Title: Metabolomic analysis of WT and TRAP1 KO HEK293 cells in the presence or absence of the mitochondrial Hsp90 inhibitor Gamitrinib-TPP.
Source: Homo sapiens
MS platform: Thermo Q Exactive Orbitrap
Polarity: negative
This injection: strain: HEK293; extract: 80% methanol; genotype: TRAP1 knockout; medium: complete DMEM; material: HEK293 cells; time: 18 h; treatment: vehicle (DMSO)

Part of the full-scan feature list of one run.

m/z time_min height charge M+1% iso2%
288.909 9.59 5.5e4 - - -
216.046 9.59 4.9e4 - - -
181.081 9.59 4.6e4 - - -
174.962 9.59 4.6e4 - - -
352.946 9.59 2.9e4 - - -
163.061 9.59 2.9e4 - - -
128.040 9.59 2.4e4 - - -
156.944 9.59 2.4e4 - - -
143.010 9.59 2.4e4 - - -
287.912 9.59 2.3e4 - - -
246.981 9.62 2.3e5 - - -
174.955 9.62 2.2e5 - - -
194.906 9.62 1.2e5 - - -
426.961 9.62 4.0e4 - - -
270.935 9.62 2.8e4 - - -
418.967 9.62 2.3e4 - - -
204.971 9.64 1.2e5 - - -
220.945 9.64 6.0e4 - - -
368.977 9.64 5.5e4 - - -
336.964 9.64 5.4e4 - - -
205.083 9.64 5.0e4 - - -
115.023 9.64 3.4e4 - - -
141.030 9.66 1.4e5 - - -
142.025 9.66 3.7e4 - - -
314.982 9.66 3.2e4 - - -
272.063 9.66 2.5e4 - - -
135.045 9.68 1.1e5 - - -
360.990 9.68 4.9e4 - - -
206.067 9.68 3.6e4 - - -
358.946 9.68 3.0e4 - - -
442.993 9.68 2.9e4 - - -
152.996 9.68 2.8e4 - - -
344.958 9.70 5.0e4 - - -
492.991 9.70 3.3e4 - - -
247.040 9.70 2.5e4 - - -
369.121 9.73 5.3e4 - - -
222.135 9.75 1.3e5 - - -
135.045 9.75 1.1e5 - - -
278.987 9.75 5.9e4 - - -
280.978 9.75 5.3e4 - - -
239.060 9.75 2.4e4 - - -
116.929 9.77 1.1e5 - - -
410.988 9.77 8.3e4 - - -
198.976 9.77 5.9e4 - - -
291.008 9.77 3.8e4 - - -
485.003 9.77 3.4e4 - - -
140.973 9.77 2.8e4 - - -
387.026 9.79 2.6e5 1 13 -
345.016 9.79 1.7e5 - - -
175.072 9.79 9.7e4 - - -
117.031 9.79 2.5e4 - - -
285.027 9.79 2.3e4 - - -
181.029 9.81 2.6e5 - - -
328.984 9.81 1.3e5 - - -
403.000 9.81 8.1e4 - - -
343.062 9.81 8.1e4 - - -
469.030 9.81 7.3e4 - - -
283.041 9.81 3.6e4 - - -
440.949 9.81 3.0e4 - - -
232.094 9.81 2.5e4 - - -
132.946 9.81 2.3e4 - - -
263.013 9.84 2.3e5 - - -
179.048 9.84 1.8e5 - - -
215.022 9.84 1.4e5 - - -
383.114 9.84 1.2e5 - - -
118.970 9.84 1.2e5 - - -
141.023 9.84 8.6e4 - - -
328.045 9.84 5.1e4 - - -
169.087 9.84 3.9e4 - - -
404.087 9.84 2.9e4 - - -
410.048 9.84 2.8e4 - - -
238.994 9.86 1.5e5 - - -
246.042 9.86 1.4e5 - - -
365.032 9.86 8.5e4 - - -
306.027 9.86 6.7e4 - - -
243.049 9.86 4.6e4 - - -
260.975 9.86 4.3e4 - - -
115.023 9.86 3.4e4 - - -
262.063 9.86 3.4e4 - - -
149.061 9.86 3.0e4 - - -
270.943 9.86 2.6e4 - - -
312.823 9.86 2.6e4 - - -
119.030 9.88 6.1e4 - - -
252.066 9.88 5.6e4 - - -
298.990 9.88 4.1e4 - - -
80.975 9.88 2.6e4 - - -
285.083 9.90 3.3e5 1 12 -
217.036 9.90 2.7e5 - - -
320.997 9.90 1.5e5 - - -
403.083 9.90 1.4e5 - - -
178.973 9.90 9.7e4 - - -
299.099 9.90 5.6e4 - - -
215.117 9.90 5.3e4 - - -
427.019 9.90 5.0e4 - - -
253.031 9.90 4.5e4 - - -
443.010 9.90 4.4e4 - - -
352.105 9.90 4.0e4 - - -
291.027 9.90 3.7e4 - - -
217.012 9.90 3.5e4 - - -
113.028 9.90 3.2e4 - - -
183.103 9.90 3.1e4 - - -
116.973 9.92 3.0e5 - - -
179.064 9.92 1.6e5 - - -
171.027 9.92 1.4e5 - - -
235.020 9.92 6.3e4 - - -
209.004 9.92 6.2e4 - - -
307.084 9.92 6.1e4 - - -
258.982 9.92 5.7e4 - - -
137.987 9.92 5.6e4 - - -
419.057 9.92 3.9e4 - - -
359.036 9.92 3.7e4 - - -
196.029 9.92 2.9e4 - - -
179.014 9.92 2.8e4 - - -
119.041 9.92 2.3e4 - - -
277.033 9.94 1.6e5 - - -
201.038 9.94 1.5e5 - - -
215.041 9.94 1.5e5 - - -
360.122 9.94 1.4e5 1 23 -
337.054 9.94 1.0e5 - - -
141.011 9.94 1.0e5 - - -
215.047 9.94 8.2e4 - - -
449.109 9.94 6.1e4 - - -
214.950 9.94 5.3e4 - - -
142.026 9.94 4.0e4 - - -
293.069 9.94 3.7e4 - - -
425.065 9.94 2.8e4 - - -
317.000 9.94 2.6e4 - - -
282.958 9.94 2.5e4 - - -
89.022 9.96 1.1e5 - - -
360.087 9.96 3.6e4 - - -
174.041 9.96 2.7e4 - - -
136.007 9.96 2.4e4 - - -
153.017 9.98 2.4e5 - - -
215.023 9.98 2.2e5 - - -
222.044 9.98 1.5e5 - - -
402.108 9.98 9.4e4 - - -
211.040 9.98 6.3e4 - - -
217.019 9.98 6.3e4 - - -
95.976 9.98 6.1e4 - - -
531.111 9.98 3.2e4 - - -
383.065 9.98 3.0e4 - - -
154.995 9.98 2.9e4 - - -
122.033 9.98 2.7e4 - - -
140.974 9.98 2.6e4 - - -
217.072 9.98 2.6e4 - - -
186.077 9.98 2.6e4 - - -
458.075 10.00 6.5e4 - - -
325.184 10.00 5.5e4 - - -
215.050 10.00 4.9e4 - - -
294.057 10.00 3.3e4 - - -
117.075 10.00 2.8e4 - - -
71.050 10.00 2.6e4 - - -
212.055 10.03 1.1e5 - - -
316.050 10.03 1.1e5 - - -
72.017 10.03 8.0e4 - - -
408.162 10.03 5.8e4 - - -
370.054 10.03 4.8e4 - - -
215.114 10.03 4.7e4 - - -
113.028 10.03 4.1e4 - - -
332.024 10.03 3.7e4 - - -
168.030 10.03 3.5e4 - - -
168.067 10.03 2.5e4 - - -
376.071 10.05 2.0e5 - - -
311.099 10.05 4.5e4 - - -
274.040 10.05 4.5e4 - - -
119.039 10.05 4.3e4 - - -
202.083 10.05 4.2e4 - - -
293.010 10.05 4.1e4 - - -
148.991 10.05 3.4e4 - - -
155.035 10.05 3.2e4 - - -
93.009 10.05 2.9e4 - - -
318.029 10.05 2.9e4 - - -
132.030 10.07 2.0e5 - - -
190.072 10.07 1.2e5 - - -
156.005 10.07 1.1e5 - - -
221.012 10.07 5.3e4 - - -
417.188 10.07 4.6e4 - - -
239.023 10.07 4.4e4 - - -
260.981 10.07 4.1e4 - - -
86.033 10.07 4.0e4 - - -
255.072 10.07 3.9e4 - - -
169.026 10.07 3.6e4 - - -
347.075 10.07 3.2e4 - - -
139.985 10.07 3.1e4 - - -
126.028 10.07 2.6e4 - - -
308.099 10.09 1.7e5 - - -
234.047 10.09 1.3e5 - - -
241.082 10.09 1.1e5 - - -
387.099 10.09 8.0e4 - - -
198.050 10.09 7.2e4 - - -
119.031 10.09 6.5e4 - - -
220.083 10.09 5.1e4 - - -
179.070 10.09 5.0e4 - - -
392.046 10.09 4.9e4 - - -
288.052 10.09 4.9e4 - - -
436.081 10.09 3.9e4 - - -
228.039 10.11 1.8e5 - - -
152.044 10.11 1.6e5 - - -
269.088 10.11 1.2e5 - - -
132.038 10.11 1.1e5 - - -
